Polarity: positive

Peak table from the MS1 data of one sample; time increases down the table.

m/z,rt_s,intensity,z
130.008,226,1.1e1,-
452.166,227,3.3e1,-
102.089,227,7.1e0,-
130.969,228,5.0e1,-
236.947,228,7.1e0,-
680.064,229,4.5e1,-
1162.283,229,5.1e1,-
608.605,229,2.8e1,-
338.548,229,2.8e1,-
675.088,229,2.1e1,-
924.107,229,1.3e1,-
318.202,229,1.1e1,-
565.139,229,1.0e1,-
102.017,230,1.2e1,-
110.016,230,1.1e1,-
186.962,231,2.3e1,-
634.561,231,1.8e1,-
635.060,232,5.2e1,-
406.164,232,2.9e1,-
607.095,232,1.0e1,-
1214.208,232,5.2e1,-
608.596,232,3.2e1,-
1741.413,232,2.2e1,-
112.018,232,1.1e1,-
143.041,232,8.1e0,-
634.062,233,4.8e1,-
600.100,233,4.1e1,2
461.109,233,1.3e1,-
1201.227,233,1.3e1,-
115.967,234,1.4e1,-
463.182,234,9.3e0,-
234.085,234,8.8e0,-
723.081,235,3.0e1,-
1229.237,235,2.7e1,-
151.109,235,1.9e1,-
611.746,236,2.6e1,-
677.137,236,1.4e1,-
659.109,236,1.1e1,-
1832.445,236,3.4e1,-
663.075,236,2.1e1,-
1884.347,236,2.0e1,-
710.069,236,1.0e1,-
627.159,237,4.8e1,-
1277.230,237,3.8e1,-
1272.204,237,1.0e1,-
787.210,238,2.1e1,-
635.114,238,1.0e1,-
111.020,239,3.2e1,-
758.225,239,2.6e1,-
147.045,239,6.1e0,-
112.016,239,1.0e1,-
100.509,239,8.9e0,-
130.968,240,5.4e1,-
158.001,241,2.4e1,-
191.143,241,2.3e1,-
635.284,241,1.2e1,-
442.126,242,2.5e1,-
112.957,242,1.0e1,-
652.807,243,5.2e1,-
128.951,243,4.3e1,-
114.969,243,1.2e1,-
155.070,243,7.7e0,-
110.016,243,1.4e1,-
159.963,243,9.1e0,-
158.004,244,3.1e1,-
452.223,244,1.7e1,-
154.964,244,6.1e0,-
618.056,244,5.1e1,-
595.172,244,4.6e1,-
587.128,245,4.2e1,-
330.554,245,2.1e1,-
171.990,245,8.3e0,-
728.216,246,3.8e1,-
197.113,246,8.6e0,-
788.238,246,3.1e1,-
186.957,247,3.4e1,-
142.963,247,7.1e0,-
145.930,248,1.4e1,-
111.980,248,2.1e1,-
365.143,248,1.2e1,-
151.038,249,5.2e1,-
169.054,249,1.5e1,-
773.189,249,4.6e1,-
603.109,250,2.8e1,-
549.145,250,1.6e1,-
331.544,250,1.6e1,-
592.610,251,4.4e1,-
665.069,251,4.2e1,-
1151.274,251,2.4e1,-
564.585,251,1.9e1,-
303.138,251,1.1e1,-
588.125,251,1.9e1,-
141.959,252,4.3e1,-
111.985,253,1.3e1,-
102.015,254,1.8e1,-
112.016,254,1.1e1,-
111.017,254,3.1e1,-
177.055,254,1.9e1,-
610.267,255,2.6e1,-
169.977,255,1.4e1,-
